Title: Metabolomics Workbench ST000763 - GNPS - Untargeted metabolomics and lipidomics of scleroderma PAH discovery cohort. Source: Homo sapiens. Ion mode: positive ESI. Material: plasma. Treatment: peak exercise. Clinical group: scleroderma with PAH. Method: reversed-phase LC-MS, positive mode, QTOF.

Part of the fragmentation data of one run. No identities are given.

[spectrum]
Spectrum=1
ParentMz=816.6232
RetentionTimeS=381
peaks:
758.5696 → 100
675.5348 → 8
631.5625 → 13
184.0730 → 15

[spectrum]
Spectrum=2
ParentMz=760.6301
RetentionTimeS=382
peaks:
758.1489 → 7
186.0782 → 24
185.0768 → 50
184.0735 → 100
125.0006 → 5

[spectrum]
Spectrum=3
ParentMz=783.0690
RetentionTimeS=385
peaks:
783.0636 → 9
781.5533 → 11
780.5524 → 15
759.5711 → 11
758.5699 → 14
185.0764 → 4
184.0734 → 100
125.0006 → 3

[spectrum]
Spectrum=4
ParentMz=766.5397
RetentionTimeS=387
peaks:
766.5491 → 90
625.5180 → 100
339.2900 → 10
184.0736 → 12

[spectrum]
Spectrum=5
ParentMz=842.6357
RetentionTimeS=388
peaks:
842.6367 → 22
784.5840 → 100
184.0733 → 12

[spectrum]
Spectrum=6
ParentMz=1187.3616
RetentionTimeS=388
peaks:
1187.3542 → 62
808.5829 → 4
807.5693 → 10
806.5659 → 100
785.5851 → 8
784.5808 → 92
772.5807 → 9
747.4944 → 8
623.4955 → 5
184.0730 → 7

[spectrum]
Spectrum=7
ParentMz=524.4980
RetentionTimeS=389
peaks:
524.5014 → 17
506.4938 → 100
488.4793 → 7
476.4887 → 4
268.2643 → 5
254.2479 → 5
250.2530 → 32
238.2544 → 4
236.2378 → 34
224.2402 → 3

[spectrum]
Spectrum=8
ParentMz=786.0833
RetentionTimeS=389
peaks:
185.0762 → 19
184.0733 → 100
125.0001 → 5

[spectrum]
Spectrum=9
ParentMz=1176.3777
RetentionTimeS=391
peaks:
810.6030 → 5
809.5598 → 6
806.5547 → 6
785.5939 → 18
784.5848 → 100
782.5818 → 4
772.5873 → 4
759.5736 → 4
758.5616 → 6
184.0727 → 8

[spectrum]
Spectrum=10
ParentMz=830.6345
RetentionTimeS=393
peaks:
772.5844 → 100
771.4938 → 13
647.5016 → 11
184.0732 → 14

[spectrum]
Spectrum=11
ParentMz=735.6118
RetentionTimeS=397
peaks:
733.2236 → 8
497.3442 → 3
185.0766 → 43
184.0735 → 100
125.0007 → 6

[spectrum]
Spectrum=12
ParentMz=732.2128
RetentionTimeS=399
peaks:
591.5294 → 9
590.5208 → 3
185.0773 → 10
184.0737 → 100

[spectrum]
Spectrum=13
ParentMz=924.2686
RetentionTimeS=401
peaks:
924.2688 → 100
889.2267 → 13
794.6224 → 4
519.1509 → 4
445.1179 → 9
429.0878 → 17
371.1029 → 24
355.0689 → 20
341.0180 → 9
281.0488 → 5

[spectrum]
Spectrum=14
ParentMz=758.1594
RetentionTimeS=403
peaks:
184.0734 → 100

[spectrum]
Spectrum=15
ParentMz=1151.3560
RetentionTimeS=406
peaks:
1151.3583 → 83
783.5660 → 8
782.5671 → 100
762.6050 → 4
761.5851 → 9
760.5832 → 85
758.5729 → 3
723.4993 → 7
184.0743 → 8

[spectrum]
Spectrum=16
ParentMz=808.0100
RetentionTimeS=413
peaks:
788.6110 → 42
787.6041 → 100
786.5997 → 79
749.5066 → 22
625.5106 → 23
502.3389 → 5
185.0768 → 7
184.0744 → 61

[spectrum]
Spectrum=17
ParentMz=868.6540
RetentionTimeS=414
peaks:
810.6006 → 100
769.5562 → 24
768.5565 → 4
683.5942 → 5
628.5373 → 20
627.5353 → 4
184.0748 → 11

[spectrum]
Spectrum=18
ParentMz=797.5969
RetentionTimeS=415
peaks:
787.6089 → 4
786.5994 → 71
749.5062 → 9
625.5184 → 6
185.0762 → 13
184.0733 → 100

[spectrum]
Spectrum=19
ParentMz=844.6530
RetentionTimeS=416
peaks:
844.6523 → 24
786.6011 → 100
659.5967 → 3
184.0738 → 11

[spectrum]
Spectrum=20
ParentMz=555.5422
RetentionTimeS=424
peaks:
555.5462 → 25
537.5339 → 100
535.5286 → 7
519.5237 → 8
284.2837 → 4
283.2822 → 3
267.2780 → 8
266.2763 → 25
265.2726 → 35
264.2694 → 13

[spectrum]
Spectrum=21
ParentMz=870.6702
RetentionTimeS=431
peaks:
870.6642 → 31
812.6172 → 100
184.0733 → 11

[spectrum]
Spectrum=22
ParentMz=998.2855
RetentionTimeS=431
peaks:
998.2875 → 100
963.2433 → 9
791.6262 → 6
503.1099 → 11
445.1230 → 16
429.0870 → 13
371.1060 → 18
355.0716 → 21
341.0166 → 10
281.0490 → 10

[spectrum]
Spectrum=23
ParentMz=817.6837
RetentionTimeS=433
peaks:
817.6785 → 100
799.6746 → 2
759.6379 → 28
759.5757 → 6
758.6071 → 1
758.5147 → 3
632.5723 → 2
465.3471 → 4
184.0735 → 28

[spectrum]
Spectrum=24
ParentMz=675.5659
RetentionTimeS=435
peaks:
675.5618 → 100
184.0744 → 17
59.0629 → 11

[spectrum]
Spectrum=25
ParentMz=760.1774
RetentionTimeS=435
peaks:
185.0764 → 7
184.0733 → 100

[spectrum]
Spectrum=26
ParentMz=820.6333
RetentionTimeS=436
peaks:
820.6276 → 81
762.6005 → 100
721.5555 → 3
580.5391 → 4
184.0735 → 18

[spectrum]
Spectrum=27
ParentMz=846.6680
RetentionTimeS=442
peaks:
846.6625 → 29
788.6163 → 100
184.0735 → 11

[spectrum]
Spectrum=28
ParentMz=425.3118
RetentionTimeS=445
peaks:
425.3120 → 100
416.3086 → 12
294.1933 → 2
264.2665 → 13
262.2548 → 4
240.0418 → 2
222.0203 → 8
166.0618 → 2
162.9459 → 13
136.9316 → 1

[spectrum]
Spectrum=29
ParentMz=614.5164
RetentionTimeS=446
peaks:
614.5178 → 100
612.5601 → 2
597.3708 → 2
596.5622 → 2
579.3854 → 2
371.3491 → 2
369.3503 → 2
281.0150 → 3
100.1135 → 19
83.0857 → 2

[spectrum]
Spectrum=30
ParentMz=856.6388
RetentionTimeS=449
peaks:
856.6433 → 100
798.6353 → 42
796.6361 → 5
184.0737 → 13

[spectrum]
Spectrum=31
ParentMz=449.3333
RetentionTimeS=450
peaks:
449.3366 → 77
419.8083 → 10
419.3098 → 100
410.3060 → 11
350.3427 → 4
250.2602 → 6
222.0180 → 4
162.9486 → 12
59.0628 → 47

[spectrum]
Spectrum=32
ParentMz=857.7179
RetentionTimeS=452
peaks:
799.6547 → 100
798.6313 → 4
184.0732 → 17

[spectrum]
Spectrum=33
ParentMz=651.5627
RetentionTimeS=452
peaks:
651.5677 → 100
615.6049 → 1
574.5295 → 1
552.5533 → 3
552.5342 → 4
550.5682 → 6
534.5251 → 16
516.5194 → 2
264.2725 → 8
59.0626 → 23

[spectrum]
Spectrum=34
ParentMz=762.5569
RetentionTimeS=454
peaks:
760.1349 → 6
663.4530 → 72
607.3915 → 32
551.3297 → 17
495.2671 → 10
184.0735 → 100
100.1133 → 34

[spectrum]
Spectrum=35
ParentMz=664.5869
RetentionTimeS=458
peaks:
664.5889 → 100
646.6218 → 3
608.3981 → 5
565.5679 → 42
552.3279 → 4
496.2676 → 4
327.3355 → 4
310.3105 → 4
299.3079 → 3
282.2797 → 3

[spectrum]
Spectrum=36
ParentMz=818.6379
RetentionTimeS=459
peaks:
801.6686 → 5
800.6562 → 4
760.5844 → 100
759.5994 → 3
759.5294 → 9
731.5806 → 5
633.5822 → 16
184.0732 → 21

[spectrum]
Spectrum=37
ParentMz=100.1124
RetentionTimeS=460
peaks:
100.1149 → 84
83.0877 → 81
55.0580 → 100
53.0415 → 3

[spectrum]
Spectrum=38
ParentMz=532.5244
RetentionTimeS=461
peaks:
532.5301 → 100
515.4067 → 83
333.2962 → 12
329.2153 → 30
161.0263 → 6
151.0952 → 42
143.0178 → 23
133.0884 → 7
115.0193 → 8
89.0603 → 7

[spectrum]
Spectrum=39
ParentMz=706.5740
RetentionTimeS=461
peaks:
706.5655 → 65
565.5554 → 100
565.5127 → 5
184.0741 → 17
88.0760 → 4

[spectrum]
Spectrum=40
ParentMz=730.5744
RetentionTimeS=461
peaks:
730.5731 → 100
589.5547 → 13
462.2944 → 3
392.2905 → 24
339.2890 → 40
307.2978 → 2
294.3138 → 1

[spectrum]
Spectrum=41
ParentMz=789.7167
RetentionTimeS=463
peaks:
787.1531 → 3
771.6609 → 10
186.0773 → 15
185.0758 → 39
184.0728 → 100

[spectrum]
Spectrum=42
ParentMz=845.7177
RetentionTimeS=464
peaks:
845.7176 → 22
787.6682 → 100
184.0730 → 16

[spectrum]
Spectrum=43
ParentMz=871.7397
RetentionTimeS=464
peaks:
871.7374 → 16
813.6832 → 100
184.0734 → 15

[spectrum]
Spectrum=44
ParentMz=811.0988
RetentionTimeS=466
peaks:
811.1076 → 6
792.6699 → 7
787.6655 → 8
752.5835 → 7
751.5790 → 100
750.5784 → 9
630.6149 → 4
627.5867 → 58
626.5801 → 6
184.0732 → 24

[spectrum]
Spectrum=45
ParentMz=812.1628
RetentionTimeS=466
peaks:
812.1621 → 84
810.6532 → 94
809.6520 → 100
788.6674 → 72
787.6679 → 83
777.5964 → 18
776.5891 → 19
752.5832 → 17
750.5779 → 22
184.0738 → 96

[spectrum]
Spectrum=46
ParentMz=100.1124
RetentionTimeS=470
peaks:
100.1143 → 77
83.0878 → 88
55.0578 → 100
53.0428 → 3

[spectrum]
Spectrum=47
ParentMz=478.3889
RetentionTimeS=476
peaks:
478.3841 → 100
427.8133 → 6
426.3254 → 11
418.3222 → 8
396.4236 → 6
88.1134 → 98
88.0765 → 16

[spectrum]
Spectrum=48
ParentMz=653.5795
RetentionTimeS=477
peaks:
653.5814 → 100
618.5598 → 6
576.5699 → 13
576.5043 → 6
554.5846 → 6
520.4346 → 6
436.3588 → 8
356.2964 → 12
355.3240 → 9
59.0633 → 38

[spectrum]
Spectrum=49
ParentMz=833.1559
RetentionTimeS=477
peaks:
833.1588 → 100
815.6989 → 2
804.1397 → 2
803.6222 → 4
801.6852 → 3
774.6331 → 2
631.6074 → 2
630.6114 → 3
612.6239 → 2
184.0719 → 3

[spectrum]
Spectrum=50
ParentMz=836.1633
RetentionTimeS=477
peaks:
836.1591 → 16
823.6647 → 3
777.6001 → 19
776.5914 → 100
653.6023 → 10
652.6019 → 81
612.6063 → 4

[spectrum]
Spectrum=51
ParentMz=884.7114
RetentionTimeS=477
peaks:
832.6409 → 3
826.6692 → 100
824.6707 → 82
823.6726 → 4
823.6469 → 3
801.6906 → 4
765.5939 → 10
600.3029 → 3
184.0744 → 11

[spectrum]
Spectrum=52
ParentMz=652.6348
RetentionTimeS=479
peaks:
652.6268 → 100
634.6194 → 9
576.5660 → 9
575.5084 → 12
519.4291 → 8
465.3921 → 6
407.3149 → 8
379.2875 → 17
355.2800 → 25
59.0630 → 5

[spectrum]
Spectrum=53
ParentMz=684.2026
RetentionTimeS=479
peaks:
684.2040 → 100
429.0888 → 27
400.9869 → 2
355.0694 → 12
341.0174 → 17
281.0490 → 3
266.9980 → 2
221.0832 → 5
207.0319 → 2
147.0663 → 2

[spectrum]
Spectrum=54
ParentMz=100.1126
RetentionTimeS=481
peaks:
100.1145 → 65
83.0879 → 74
55.0577 → 100
53.0424 → 4

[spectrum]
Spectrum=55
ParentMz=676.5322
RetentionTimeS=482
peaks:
659.4962 → 21
641.5665 → 27
616.1766 → 100
616.1511 → 29
578.5847 → 16
561.5254 → 20
557.1843 → 41
197.0804 → 41
189.1627 → 12
184.0775 → 45

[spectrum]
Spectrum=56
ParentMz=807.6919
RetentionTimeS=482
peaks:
807.6898 → 100
748.6157 → 22
624.6259 → 6
624.5687 → 1
624.5087 → 1
184.0732 → 2

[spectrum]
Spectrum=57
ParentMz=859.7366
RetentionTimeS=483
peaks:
859.7292 → 25
801.6828 → 100
184.0722 → 18

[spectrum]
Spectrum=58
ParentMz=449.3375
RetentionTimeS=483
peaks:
449.3381 → 100
428.8132 → 3
420.3180 → 11
419.8151 → 3
419.7967 → 4
419.3236 → 12
419.2981 → 2
350.3465 → 22
59.0633 → 60

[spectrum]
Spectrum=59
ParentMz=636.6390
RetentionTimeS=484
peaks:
636.6362 → 100
619.5360 → 7
618.6163 → 72
601.5254 → 10
601.5035 → 5
537.5410 → 14
339.2932 → 8
337.2779 → 5
264.2707 → 24
59.0633 → 6

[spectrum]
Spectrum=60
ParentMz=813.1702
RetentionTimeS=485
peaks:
813.1664 → 44
811.0767 → 6
802.6842 → 48
801.6829 → 48
795.6697 → 5
765.5966 → 14
764.5961 → 17
641.6047 → 7
640.6024 → 10
184.0737 → 100

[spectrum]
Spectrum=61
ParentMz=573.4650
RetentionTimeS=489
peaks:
573.4666 → 100
543.3194 → 2
370.3479 → 3
265.2657 → 4
250.2554 → 2
236.2357 → 1
149.1305 → 1
59.0633 → 24

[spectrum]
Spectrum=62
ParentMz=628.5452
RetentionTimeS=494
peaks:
628.5535 → 100
551.5001 → 13
523.4683 → 9
495.4423 → 7
467.4096 → 10
439.3782 → 9
411.3461 → 13
383.3135 → 17
355.2858 → 37
260.2409 → 3

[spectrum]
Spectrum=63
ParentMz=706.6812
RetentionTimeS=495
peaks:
706.6814 → 100
689.6139 → 4
689.5719 → 10
648.6405 → 4
648.6141 → 5
647.5503 → 11
643.6179 → 3
629.5660 → 4
184.0757 → 15
59.0630 → 8

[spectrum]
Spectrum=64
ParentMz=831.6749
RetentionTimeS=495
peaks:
831.6861 → 100
825.6813 → 2
824.6751 → 4
823.7117 → 2
823.6630 → 2
788.5688 → 6
773.6266 → 5
690.5988 → 2
669.6581 → 2
184.0727 → 14

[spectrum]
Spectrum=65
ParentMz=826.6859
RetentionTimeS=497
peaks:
816.7042 → 4
815.7015 → 100
778.6086 → 24
654.6161 → 9
184.0737 → 29

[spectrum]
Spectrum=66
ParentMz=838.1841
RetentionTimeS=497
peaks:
838.1866 → 26
779.6140 → 30
778.6077 → 100
655.6166 → 14
654.6159 → 64

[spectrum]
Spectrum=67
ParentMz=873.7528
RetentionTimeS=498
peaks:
873.7515 → 17
815.7007 → 100
184.0736 → 15

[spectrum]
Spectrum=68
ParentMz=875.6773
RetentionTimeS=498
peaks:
875.6737 → 53
845.6650 → 11
837.6846 → 8
817.7073 → 100
816.7033 → 12
185.0756 → 3
184.0728 → 15

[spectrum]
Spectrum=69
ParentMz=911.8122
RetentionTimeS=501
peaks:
853.6867 → 58
851.6649 → 4
837.6957 → 4
812.6956 → 54
794.6838 → 100
650.6404 → 7
632.6325 → 41
614.6211 → 8
264.2698 → 10
184.0714 → 5

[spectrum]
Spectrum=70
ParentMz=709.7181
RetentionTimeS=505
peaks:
709.7172 → 100
622.6160 → 18
604.6036 → 45
586.5946 → 4
264.2694 → 4
236.2367 → 3
88.1137 → 23

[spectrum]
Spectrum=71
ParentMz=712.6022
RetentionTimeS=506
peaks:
712.6068 → 98
677.5740 → 100
605.5472 → 27
413.3202 → 12
411.3288 → 5
411.3066 → 5
339.2889 → 17
267.2653 → 7
264.2722 → 4
88.1124 → 4

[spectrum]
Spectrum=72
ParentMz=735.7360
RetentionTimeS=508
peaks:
735.7330 → 100
718.5316 → 3
648.6275 → 15
636.6294 → 15
630.6188 → 35
618.6172 → 12
282.2815 → 4
264.2708 → 3
184.0729 → 4
88.1132 → 18

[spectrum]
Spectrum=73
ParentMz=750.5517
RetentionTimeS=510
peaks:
750.5587 → 100
651.6413 → 24
650.6354 → 6
645.6451 → 3
633.6274 → 30
632.6255 → 12
631.6222 → 3
310.3080 → 4
263.2527 → 3
88.1136 → 8

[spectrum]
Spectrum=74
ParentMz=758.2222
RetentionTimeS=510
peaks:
758.2208 → 100
503.1073 → 12
429.0891 → 8
415.0379 → 5
355.0711 → 5
341.0186 → 7
326.9637 → 2
281.0514 → 15
221.0836 → 3
184.0730 → 13

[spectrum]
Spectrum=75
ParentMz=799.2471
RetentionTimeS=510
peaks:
799.2465 → 100
782.5544 → 11
781.5654 → 2
760.5707 → 2
758.5500 → 7
684.6257 → 4
670.6198 → 6
670.5972 → 4
184.0748 → 16
59.0620 → 4

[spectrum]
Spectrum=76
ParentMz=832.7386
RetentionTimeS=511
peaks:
829.7097 → 14
815.6667 → 9
813.6827 → 11
773.4894 → 13
649.5202 → 24
603.5607 → 8
533.4210 → 25
186.0754 → 24
185.0769 → 41
184.0728 → 100

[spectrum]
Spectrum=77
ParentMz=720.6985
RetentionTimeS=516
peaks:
720.6975 → 100
644.6411 → 3
633.6367 → 2
621.6366 → 3
619.6234 → 8
618.6176 → 2
579.5336 → 17
369.3477 → 2
184.0753 → 3
59.0630 → 6

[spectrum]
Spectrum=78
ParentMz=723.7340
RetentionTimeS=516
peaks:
723.7331 → 100
636.6280 → 16
624.6288 → 19
618.6172 → 42
606.6188 → 7
600.6076 → 3
370.3560 → 2
264.2686 → 8
88.1139 → 29

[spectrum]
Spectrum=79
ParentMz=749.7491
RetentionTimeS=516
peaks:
749.7444 → 59
662.6527 → 6
650.6440 → 100
644.6364 → 9
632.6311 → 48
88.1141 → 4

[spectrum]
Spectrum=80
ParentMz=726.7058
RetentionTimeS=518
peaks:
726.7129 → 100
709.6129 → 4
667.4835 → 6
639.6403 → 5
621.6386 → 4
620.6291 → 5
369.3520 → 17
89.1179 → 3
88.1131 → 12
59.0627 → 6

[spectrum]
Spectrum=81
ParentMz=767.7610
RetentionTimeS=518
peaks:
767.7582 → 64
668.6553 → 100
650.6448 → 33
300.2905 → 3
132.1389 → 42
88.1137 → 11

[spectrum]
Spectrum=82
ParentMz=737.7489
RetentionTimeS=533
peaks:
737.7487 → 100
702.5733 → 3
650.6421 → 13
638.6451 → 6
632.6329 → 35
620.6293 → 1
614.6235 → 3
579.5344 → 2
264.2697 → 6
88.1131 → 28

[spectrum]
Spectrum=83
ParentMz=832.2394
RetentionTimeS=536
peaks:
832.2402 → 100
577.1311 → 2
503.1086 → 3
429.0879 → 3
415.0361 → 2
355.0697 → 20
341.0214 → 2
281.0520 → 6
221.0844 → 3
184.0723 → 3

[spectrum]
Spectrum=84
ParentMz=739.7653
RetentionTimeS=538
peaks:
739.7639 → 100
652.6602 → 55
634.6487 → 25
88.1133 → 38

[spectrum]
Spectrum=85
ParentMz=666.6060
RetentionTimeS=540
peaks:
666.6062 → 100
648.6559 → 99
630.6447 → 9
369.3542 → 4
279.2889 → 5
278.2834 → 4
266.2756 → 4
265.2726 → 10
264.2685 → 7

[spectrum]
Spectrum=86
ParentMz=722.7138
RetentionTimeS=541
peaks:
722.7126 → 100
646.6479 → 4
623.6526 → 7
622.6464 → 1
607.5657 → 2
605.6456 → 1
561.4904 → 1
463.3778 → 1
425.3641 → 2
59.0632 → 10

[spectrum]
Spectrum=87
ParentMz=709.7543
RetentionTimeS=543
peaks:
709.7530 → 100
674.6351 → 2
664.6588 → 21
646.6498 → 51
628.6445 → 7
622.6484 → 25
604.6367 → 3
282.2804 → 2
264.2694 → 11
88.1133 → 23

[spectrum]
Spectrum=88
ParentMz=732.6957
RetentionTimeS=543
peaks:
732.6988 → 100
697.5954 → 1
646.6437 → 1
645.5867 → 1
435.3780 → 1
371.3556 → 3
370.3521 → 5
369.3492 → 4
184.0720 → 9
88.1132 → 12

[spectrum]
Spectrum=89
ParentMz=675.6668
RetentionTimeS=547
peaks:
675.6663 → 10
658.6409 → 3
640.6273 → 100
360.3524 → 28

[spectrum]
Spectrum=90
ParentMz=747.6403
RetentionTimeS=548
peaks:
747.6360 → 100
687.6284 → 6
681.6158 → 3
648.6638 → 20
630.6567 → 6
266.2801 → 2
184.0736 → 2
88.1142 → 6
88.0772 → 4
59.0633 → 7

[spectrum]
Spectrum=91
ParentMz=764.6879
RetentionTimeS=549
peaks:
764.6903 → 100
746.6887 → 1
702.6024 → 6
682.6273 → 10
681.6279 → 1
679.6097 → 1
579.5367 → 5
369.3527 → 3
343.2579 → 2
100.1130 → 12

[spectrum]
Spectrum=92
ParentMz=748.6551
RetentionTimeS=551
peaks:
730.7105 → 44
688.6451 → 13
680.6212 → 100
589.5231 → 11
575.5051 → 13
561.4852 → 10
547.4739 → 14
451.3774 → 15
184.0751 → 32
88.1136 → 13

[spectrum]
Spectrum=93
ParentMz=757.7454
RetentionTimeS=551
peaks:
757.7431 → 100
697.5893 → 9
338.2459 → 2
337.2420 → 3
100.1133 → 73
83.0871 → 5

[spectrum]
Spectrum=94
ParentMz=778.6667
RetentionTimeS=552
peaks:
778.6666 → 100
761.6331 → 4
743.6225 → 31
696.5945 → 3
679.6826 → 6
661.6674 → 20
660.6607 → 4
473.3287 → 9
221.0477 → 5
100.1134 → 4

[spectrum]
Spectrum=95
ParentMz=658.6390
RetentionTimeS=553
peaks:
658.6467 → 80
640.6293 → 100
360.3532 → 14

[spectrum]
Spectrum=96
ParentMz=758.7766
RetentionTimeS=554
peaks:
756.1394 → 3
184.0738 → 100
101.1156 → 4
100.1130 → 25

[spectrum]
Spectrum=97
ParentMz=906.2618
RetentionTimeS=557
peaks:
906.2599 → 100
889.2421 → 1
503.1036 → 1
429.0896 → 16
355.0701 → 11
341.0178 → 4
295.1028 → 1
281.0511 → 3
221.0835 → 3
207.0322 → 1

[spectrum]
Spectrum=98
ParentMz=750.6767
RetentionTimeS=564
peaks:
715.5927 → 10
651.6805 → 41
633.6784 → 9
563.5053 → 10
549.4875 → 44
493.4262 → 21
477.3941 → 20
453.3943 → 19
451.3776 → 21
88.1133 → 100

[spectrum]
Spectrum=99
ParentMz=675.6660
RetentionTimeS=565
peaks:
675.6635 → 15
640.6306 → 100
360.3519 → 14

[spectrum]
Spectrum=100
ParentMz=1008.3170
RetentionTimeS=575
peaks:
1008.3168 → 100
972.5443 → 9
963.7393 → 7
948.5604 → 10
948.4374 → 4
948.3344 → 2
822.6589 → 2
100.1171 → 1

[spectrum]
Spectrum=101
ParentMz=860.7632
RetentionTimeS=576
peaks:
843.7005 → 20
601.5198 → 3
575.5032 → 9
573.4886 → 4
549.4887 → 100
88.1133 → 6

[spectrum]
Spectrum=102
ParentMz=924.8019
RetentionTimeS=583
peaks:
921.8350 → 9
921.7547 → 6
646.4902 → 5
644.4716 → 12
643.4657 → 6
622.4928 → 8
620.4733 → 6
100.1133 → 100
83.0871 → 7
74.0987 → 5

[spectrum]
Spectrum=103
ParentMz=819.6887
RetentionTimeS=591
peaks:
802.7017 → 38
602.5233 → 49
576.5076 → 46
574.4917 → 77
548.4761 → 56
546.4602 → 70
545.4576 → 34
522.4606 → 100
521.4568 → 61
520.4450 → 47

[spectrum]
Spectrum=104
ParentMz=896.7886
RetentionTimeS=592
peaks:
879.7361 → 100
625.5108 → 32
624.5082 → 26
601.5110 → 32
600.5059 → 26
599.4966 → 56
598.4921 → 40
575.4951 → 92
574.4927 → 91
573.4877 → 32

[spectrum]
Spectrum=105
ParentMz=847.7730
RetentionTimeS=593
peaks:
830.7210 → 74
602.5134 → 60
601.5099 → 59
600.5074 → 27
576.4964 → 27
575.4941 → 30
550.4825 → 82
549.4781 → 100
548.4748 → 64
547.4683 → 26

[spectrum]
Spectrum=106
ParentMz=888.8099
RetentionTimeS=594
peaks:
871.7377 → 22
615.4960 → 5
577.5182 → 100
575.5045 → 6

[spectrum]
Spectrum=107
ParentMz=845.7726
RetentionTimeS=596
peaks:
828.7164 → 96
602.5231 → 56
600.5080 → 63
576.5074 → 53
574.4916 → 89
572.4762 → 85
550.4921 → 99
548.4764 → 100
547.4732 → 60
546.4612 → 55

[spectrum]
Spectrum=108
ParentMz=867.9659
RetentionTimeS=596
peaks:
624.5327 → 43
602.5145 → 49
600.5214 → 28
599.5178 → 63
576.4886 → 41
574.4908 → 54
573.4826 → 100
572.4762 → 69
568.4602 → 48
547.4790 → 37

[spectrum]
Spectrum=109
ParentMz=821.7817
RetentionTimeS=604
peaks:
576.5059 → 97
575.5036 → 57
550.4916 → 37
549.4873 → 19
548.4748 → 100
547.4717 → 69
524.4744 → 95
523.4718 → 70
522.4603 → 40
521.4569 → 24

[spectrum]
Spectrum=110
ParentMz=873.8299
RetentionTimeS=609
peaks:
856.7438 → 100
602.5201 → 35
601.5207 → 27
600.5058 → 82
599.5018 → 58
578.5204 → 28
576.5048 → 96
575.5012 → 72
574.4907 → 58
573.4877 → 29

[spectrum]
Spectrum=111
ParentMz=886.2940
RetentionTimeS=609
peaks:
886.2969 → 100
877.7212 → 41
868.8221 → 7
868.7677 → 8
867.8344 → 71
613.8871 → 28
582.8467 → 8
581.8398 → 52
575.4966 → 7
564.5037 → 22

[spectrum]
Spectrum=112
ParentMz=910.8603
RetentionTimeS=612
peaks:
893.7582 → 36
892.8458 → 77
625.5175 → 13
623.5027 → 20
613.5164 → 21
612.6051 → 15
611.5033 → 20
589.5190 → 100
563.5042 → 11
262.2530 → 8

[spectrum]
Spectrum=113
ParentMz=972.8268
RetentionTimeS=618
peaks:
955.7983 → 4
677.5663 → 5
675.5602 → 10
673.5446 → 5
599.5077 → 7
116.1449 → 100

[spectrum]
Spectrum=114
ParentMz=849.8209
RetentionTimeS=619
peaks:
832.7484 → 5
604.5379 → 7
578.5220 → 21
577.5191 → 10
576.5059 → 100
575.5028 → 65
552.5060 → 69
551.5031 → 43
550.4918 → 25
549.4882 → 14

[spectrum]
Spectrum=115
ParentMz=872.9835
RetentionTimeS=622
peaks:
855.7402 → 34
837.7440 → 3
601.5170 → 16
599.5026 → 70
577.5182 → 13
575.5032 → 100
573.4863 → 22

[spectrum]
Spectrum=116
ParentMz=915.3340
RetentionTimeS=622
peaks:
915.3321 → 100
614.8948 → 3
613.8913 → 17
612.8851 → 42
611.8796 → 60
610.8729 → 59
609.8658 → 8

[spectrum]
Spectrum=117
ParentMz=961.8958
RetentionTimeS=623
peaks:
944.8086 → 8
926.7960 → 8
879.7422 → 100
856.8481 → 4
633.6413 → 4
116.1447 → 17
103.1318 → 4
102.1290 → 12
88.1138 → 4

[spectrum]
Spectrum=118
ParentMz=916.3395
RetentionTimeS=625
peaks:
916.3412 → 100
614.8932 → 2
613.8920 → 15
612.8857 → 36
611.8801 → 41
610.8767 → 4
601.5175 → 1
